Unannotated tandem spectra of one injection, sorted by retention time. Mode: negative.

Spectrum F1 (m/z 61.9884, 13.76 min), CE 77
45.994  68; 61.989  999

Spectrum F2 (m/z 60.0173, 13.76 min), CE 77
59.014  5; 60.017  999

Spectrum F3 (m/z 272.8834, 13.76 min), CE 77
61.967  47; 99.926  374; 116.929  999; 272.884  85

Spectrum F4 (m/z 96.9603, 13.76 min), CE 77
78.959  999; 79.958  141; 96.961  648

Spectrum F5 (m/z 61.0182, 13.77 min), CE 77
61.018  999

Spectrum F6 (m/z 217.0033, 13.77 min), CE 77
59.014  999; 174.993  331; 197.122  60; 217.004  75

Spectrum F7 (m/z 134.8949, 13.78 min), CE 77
55.945  14; 99.926  150; 123.894  13; 134.895  999

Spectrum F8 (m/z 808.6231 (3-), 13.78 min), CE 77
214.073  999; 227.318  259; 282.779  246; 293.369  272; 302.945  301; 987.870  271
995.159  307

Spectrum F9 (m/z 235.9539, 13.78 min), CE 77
58.423  367; 59.014  999; 63.306  435; 66.442  392; 73.356  389; 75.144  380
208.408  441

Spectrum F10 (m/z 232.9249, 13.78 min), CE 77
154.947  271; 214.915  999; 232.925  662

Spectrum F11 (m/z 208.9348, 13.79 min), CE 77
47.752  999; 69.981  778; 70.281  796; 84.463  741; 98.245  781; 101.171  899
114.214  866; 134.169  781; 168.386  733; 192.414  807; 194.323  772

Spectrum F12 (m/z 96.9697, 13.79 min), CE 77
49.961  33; 76.970  50; 78.959  999; 79.958  179; 96.970  290

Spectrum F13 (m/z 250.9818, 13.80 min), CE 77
57.021  999; 61.234  973; 96.411  983; 105.712  896; 248.720  986

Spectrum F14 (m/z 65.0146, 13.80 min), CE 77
63.146  49; 65.015  999

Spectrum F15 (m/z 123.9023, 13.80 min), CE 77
89.051  102; 94.030  161; 123.902  999

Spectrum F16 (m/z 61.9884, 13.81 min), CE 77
45.994  69; 61.989  999

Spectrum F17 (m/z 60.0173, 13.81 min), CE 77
59.014  5; 60.017  999

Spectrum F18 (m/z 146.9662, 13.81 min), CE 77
45.994  35; 61.988  999; 64.073  37; 98.870  33; 112.944  34

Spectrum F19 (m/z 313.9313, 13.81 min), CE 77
61.988  999; 95.193  118; 101.967  125; 136.758  146; 145.952  121

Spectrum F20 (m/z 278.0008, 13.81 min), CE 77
61.989  999; 67.371  827; 79.276  754; 213.231  937

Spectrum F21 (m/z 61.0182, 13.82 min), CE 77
61.018  999

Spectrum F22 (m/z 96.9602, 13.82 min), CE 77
63.938  34; 78.959  999; 79.958  75; 94.084  36; 96.960  509

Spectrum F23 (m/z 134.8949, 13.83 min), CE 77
68.940  12; 99.926  108; 126.027  11; 134.895  999

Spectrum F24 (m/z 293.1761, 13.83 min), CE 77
60.038  87; 71.014  83; 192.113  76; 220.147  483; 221.155  999; 236.106  590
273.994  88; 274.881  122

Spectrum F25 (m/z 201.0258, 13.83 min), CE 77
53.785  47; 53.891  45; 56.997  48; 59.014  999; 63.548  48; 76.996  56
95.441  52; 122.475  45

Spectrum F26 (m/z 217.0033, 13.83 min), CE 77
59.014  999; 64.733  83; 77.163  66; 101.262  70; 107.532  66; 174.993  272

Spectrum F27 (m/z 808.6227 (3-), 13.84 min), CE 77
210.343  166; 214.072  999; 534.687  249; 1212.453  222; 1577.894  200; 1682.599  200

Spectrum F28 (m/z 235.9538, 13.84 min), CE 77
50.920  392; 59.014  999; 72.965  428; 82.235  429; 104.199  458; 118.463  439

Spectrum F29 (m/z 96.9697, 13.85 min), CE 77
49.934  40; 49.982  41; 78.959  999; 79.958  115; 96.970  321

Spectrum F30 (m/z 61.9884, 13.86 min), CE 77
45.994  67; 61.988  999

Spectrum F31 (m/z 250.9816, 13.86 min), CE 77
50.250  905; 64.257  893; 210.284  965; 245.686  999

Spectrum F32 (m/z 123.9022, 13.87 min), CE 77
46.064  79; 50.078  104; 70.932  91; 94.030  91; 123.902  999

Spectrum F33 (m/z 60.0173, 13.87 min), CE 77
60.017  999

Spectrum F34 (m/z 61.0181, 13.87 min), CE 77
61.018  999

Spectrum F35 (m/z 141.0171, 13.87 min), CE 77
59.014  999

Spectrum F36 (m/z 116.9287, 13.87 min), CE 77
73.030  98; 99.926  352; 116.929  999

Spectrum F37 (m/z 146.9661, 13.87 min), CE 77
42.602  61; 44.183  58; 61.988  999; 135.742  60

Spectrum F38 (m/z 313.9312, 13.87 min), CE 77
61.989  999; 69.052  230; 112.941  202; 141.827  212; 190.901  210

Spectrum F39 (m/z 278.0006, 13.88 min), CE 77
50.204  716; 59.226  962; 61.988  999; 87.093  772; 93.781  708; 103.225  725
104.659  684

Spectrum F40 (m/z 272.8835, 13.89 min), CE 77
55.232  95; 78.074  124; 82.416  97; 84.575  87; 99.926  511; 116.929  999
118.586  113; 120.420  94; 139.327  94; 220.411  108

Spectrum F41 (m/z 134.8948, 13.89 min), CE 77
55.376  13; 56.436  13; 89.191  17; 99.926  115; 109.781  13; 134.895  999

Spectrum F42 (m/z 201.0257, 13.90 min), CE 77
47.502  45; 59.014  999; 66.314  45; 107.637  49; 153.666  49; 157.036  58

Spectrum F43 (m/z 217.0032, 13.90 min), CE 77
54.937  70; 56.026  76; 59.014  999; 174.993  263; 217.005  79

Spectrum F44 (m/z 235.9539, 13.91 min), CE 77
59.014  999; 75.872  392; 143.066  394; 167.087  416; 176.928  387

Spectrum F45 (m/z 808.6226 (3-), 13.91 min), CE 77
180.838  507; 199.148  436; 214.073  999; 313.380  463; 323.647  463; 342.477  436
1164.800  435; 1539.261  635; 2017.133  491

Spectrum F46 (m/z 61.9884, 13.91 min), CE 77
45.994  62; 61.988  999

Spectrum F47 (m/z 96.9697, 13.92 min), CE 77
78.959  999; 79.958  124; 96.970  309

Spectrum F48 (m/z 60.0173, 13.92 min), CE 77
60.017  999

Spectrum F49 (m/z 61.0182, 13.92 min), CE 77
61.018  999

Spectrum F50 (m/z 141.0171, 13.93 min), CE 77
59.014  999

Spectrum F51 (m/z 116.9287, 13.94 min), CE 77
73.030  180; 99.926  327; 116.929  999

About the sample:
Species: Escherichia coli
MS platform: Thermo Orbitrap Exploris 240
Preparation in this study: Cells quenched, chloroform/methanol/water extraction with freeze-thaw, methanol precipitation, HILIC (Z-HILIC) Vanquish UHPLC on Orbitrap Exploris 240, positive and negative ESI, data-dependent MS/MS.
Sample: time: 2 h; material: bacterial cell pellet; strain: clinical isolate; treatment: untreated growth control
Dataset: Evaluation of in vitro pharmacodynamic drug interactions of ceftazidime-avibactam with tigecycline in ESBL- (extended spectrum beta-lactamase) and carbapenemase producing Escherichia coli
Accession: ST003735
